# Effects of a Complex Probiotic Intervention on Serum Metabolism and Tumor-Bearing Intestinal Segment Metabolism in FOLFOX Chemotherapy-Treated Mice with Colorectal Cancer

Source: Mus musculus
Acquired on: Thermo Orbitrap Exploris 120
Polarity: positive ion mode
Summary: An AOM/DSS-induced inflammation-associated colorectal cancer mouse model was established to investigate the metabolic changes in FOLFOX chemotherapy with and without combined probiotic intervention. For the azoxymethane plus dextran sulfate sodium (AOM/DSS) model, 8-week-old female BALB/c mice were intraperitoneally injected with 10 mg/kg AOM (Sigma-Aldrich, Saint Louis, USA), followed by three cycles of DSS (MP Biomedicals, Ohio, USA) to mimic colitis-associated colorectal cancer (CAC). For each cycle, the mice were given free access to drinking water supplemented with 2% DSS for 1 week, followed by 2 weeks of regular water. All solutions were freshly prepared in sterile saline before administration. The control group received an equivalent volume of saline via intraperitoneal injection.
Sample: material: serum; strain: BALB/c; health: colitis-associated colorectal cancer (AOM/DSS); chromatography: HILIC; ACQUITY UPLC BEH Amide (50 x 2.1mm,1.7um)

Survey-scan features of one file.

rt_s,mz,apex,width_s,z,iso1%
103,580.362,5.6e5,5,-,-
103,84.405,5.3e5,3,-,-
103,84.181,5.0e5,3,-,-
103,203.081,5.0e5,6,-,-
103,769.615,4.7e5,5,-,-
103,226.159,4.7e5,17,-,-
103,741.594,4.1e5,3,-,-
103,578.419,4.0e5,4,-,-
103,156.984,3.6e5,9,-,-
103,436.354,3.6e5,3,-,-
103,140.118,3.4e5,11,-,-
103,87.071,3.3e5,3,-,-
103,204.086,3.2e5,3,-,-
103,87.519,2.9e5,3,-,-
103,358.295,2.8e5,5,-,-
103,84.292,2.7e5,3,-,-
103,80.842,2.6e5,3,-,-
103,114.055,2.1e5,9,-,-
103,83.957,2.0e5,3,-,-
104,81.401,2.6e6,5,-,-
104,769.561,2.6e6,4,1,53
104,298.114,2.2e6,5,-,-
104,580.433,1.8e6,4,-,-
104,126.066,1.7e6,5,-,-
104,118.032,1.7e6,10,-,-
104,751.574,1.4e6,3,1,52
104,851.637,1.4e6,3,1,35
104,767.542,1.3e6,3,1,40
104,810.602,1.3e6,10,1,37
104,81.177,1.0e6,4,-,-
104,536.406,1.0e6,5,-,-
104,736.567,8.6e5,3,-,-
104,739.576,8.0e5,5,1,36
104,713.556,6.2e5,7,-,-
104,81.513,6.2e5,5,-,-
104,808.584,6.0e5,8,-,-
104,281.149,5.4e5,4,-,-
104,763.522,4.4e5,3,-,-
104,476.305,3.2e5,6,-,-
104,172.087,3.1e5,11,-,-
104,100.050,2.6e5,3,-,-
104,103.131,2.3e5,44,-,-
104,76.618,2.9e6,3,-,-
104,368.279,1.9e6,5,1,21
104,777.494,1.1e6,5,-,-
104,726.056,6.7e5,5,-,-
104,701.624,5.7e5,4,-,-
104,1079.862,5.6e5,3,-,-
104,242.113,5.4e5,4,-,-
104,761.522,5.4e5,6,-,-
104,684.203,4.8e5,70,-,-
104,796.467,4.7e5,5,-,-
104,90.055,3.2e5,8,-,-
104,151.061,2.7e5,15,-,-
105,553.407,1.6e6,7,-,-
105,714.563,1.2e6,5,-,-
105,82.393,9.1e5,5,-,-
105,79.844,3.1e5,4,-,-
105,111.092,2.2e5,10,-,-
106,739.513,2.7e6,7,1,42
106,1065.850,2.1e6,3,2,89
106,302.215,1.2e6,5,-,-
106,80.618,1.2e6,6,-,-
106,1084.824,1.0e6,3,2,128
106,155.174,9.7e5,3,-,-
106,781.550,9.6e5,6,-,-
106,783.569,8.1e5,9,-,-
106,175.896,7.8e5,7,-,-
106,1064.841,5.8e5,3,2,85
106,391.777,5.8e5,6,2,72
106,80.729,5.2e5,5,-,-
106,570.456,4.5e5,7,-,-
106,82.504,4.0e5,5,-,-
106,508.376,2.5e6,5,1,34
106,722.546,2.3e6,5,2,84
106,182.048,1.8e6,3,-,-
106,174.102,1.7e6,5,-,-
106,76.729,1.7e6,4,-,-
106,572.372,1.4e6,6,1,59
106,727.515,1.3e6,6,1,42
106,371.264,1.2e6,4,2,44
106,1073.832,1.2e6,5,2,91
106,1076.840,9.4e5,4,2,83
106,78.510,9.0e5,5,-,-
106,801.539,6.9e5,4,-,-
106,176.018,6.6e5,5,-,-
106,699.541,6.2e5,7,-,-
106,721.541,5.5e5,4,-,-
106,642.932,5.4e5,3,-,-
106,175.891,3.9e5,5,-,-
106,176.146,3.6e5,5,-,-
106,76.841,3.5e5,5,-,-
106,101.071,3.3e5,7,-,-
106,482.405,3.3e5,10,-,-
106,761.627,3.0e5,3,-,-
106,183.068,2.0e5,4,-,-
107,687.542,9.6e5,7,1,32
107,636.496,8.5e5,5,1,24
107,410.290,4.4e5,3,-,-
107,560.368,3.4e5,3,-,-
107,176.023,2.8e5,5,-,-
107,614.482,2.6e5,9,-,-
107,199.180,2.2e5,7,-,-
108,606.295,2.2e6,6,1,38
108,711.542,1.7e6,7,1,50
108,267.134,1.0e6,3,-,-
108,590.381,9.0e5,4,1,42
108,622.479,8.5e5,6,-,-
108,1135.669,8.2e5,3,1,60
108,283.173,4.5e5,4,-,-
108,131.081,3.3e5,12,-,-
108,136.086,2.4e5,3,-,-
108,1111.672,2.9e6,5,1,70
108,590.322,2.4e6,6,-,-
108,300.199,2.2e6,5,1,26
108,75.061,1.2e6,6,-,-
108,634.481,8.3e5,5,-,-
108,582.422,6.0e5,3,-,-
108,630.446,5.8e5,5,-,-
108,646.420,4.9e5,3,-,-
108,75.172,4.8e5,5,-,-
108,178.071,2.7e5,7,-,-
108,102.091,2.3e5,4,-,-
109,506.361,2.7e6,4,-,-
109,1090.689,2.3e6,3,-,-
109,344.279,2.1e6,4,1,15
109,494.360,2.0e6,5,1,25
109,673.527,1.5e6,5,1,43
109,199.001,1.1e6,11,-,-
109,1131.829,8.5e5,3,1,68
109,697.525,6.9e5,5,-,-
109,827.661,6.5e5,11,-,-
109,118.634,5.5e5,3,-,-
109,713.498,5.3e5,5,-,-
109,274.274,4.9e5,11,-,-
109,116.527,4.7e5,3,-,-
109,454.292,4.5e5,5,-,-
109,1081.719,3.9e5,3,-,-
109,527.331,3.7e5,5,-,-
109,104.071,2.4e5,9,-,-
110,831.694,2.7e6,6,1,45
110,661.526,1.1e6,5,1,40
110,158.012,1.0e6,13,-,-
110,108.056,8.3e5,12,-,-
110,342.264,7.8e5,5,-,-
110,116.415,7.3e5,3,-,-
110,83.060,7.1e5,16,-,-
110,647.511,6.6e5,4,-,-
110,125.071,6.0e5,14,-,-
110,1129.811,5.5e5,3,1,106
110,632.464,5.1e5,5,-,-
110,131.094,4.8e5,5,-,-
110,565.329,4.4e5,3,-,-
110,100.076,2.6e5,12,-,-
110,183.062,2.5e5,6,-,-
110,829.678,2.0e6,7,1,53
110,115.968,1.3e6,3,3,19
110,1003.709,1.3e6,3,1,50
110,999.677,1.1e6,3,1,81
110,1103.794,9.8e5,3,1,64
110,165.051,9.3e5,9,-,-
110,1055.698,8.6e5,5,-,-
110,532.337,6.2e5,5,-,-
110,116.191,6.0e5,3,-,-
110,1127.797,5.6e5,3,1,81
110,219.076,5.5e5,7,-,-
110,592.434,5.4e5,5,-,-
110,113.071,5.4e5,12,-,-
110,170.079,4.7e5,12,-,-
110,622.339,4.7e5,3,-,-
110,1083.669,4.4e5,3,-,-
110,814.002,4.1e5,3,-,-
110,817.678,3.1e5,3,-,-
110,158.060,3.0e5,9,-,-
110,118.086,2.8e5,4,-,-
111,181.028,1.6e6,9,-,-
111,604.432,1.0e6,5,-,-
111,1052.675,8.9e5,2,-,-
111,504.346,7.1e5,3,-,-
111,115.743,5.4e5,5,-,-
111,122.081,4.5e5,11,-,-
111,174.149,3.5e5,4,-,-
112,1029.686,2.9e6,4,-,-
112,521.394,1.4e6,4,-,-
112,1031.700,1.3e6,4,1,48
112,985.660,1.0e6,3,1,47
112,1099.766,1.0e6,3,1,75
112,600.400,9.9e5,4,-,-
112,70.065,6.9e5,13,-,-
112,578.392,6.6e5,4,-,-
112,799.482,6.4e5,3,-,-
112,602.416,6.1e5,3,-,-
112,1058.652,4.9e5,3,-,-
112,801.495,4.6e5,3,-,-
112,1037.655,2.8e6,4,1,79
112,566.416,2.2e6,4,1,24
112,228.098,1.9e6,4,-,-
112,112.964,1.9e6,3,-,-
112,521.291,1.4e6,3,-,-
112,1026.660,1.3e6,4,1,85
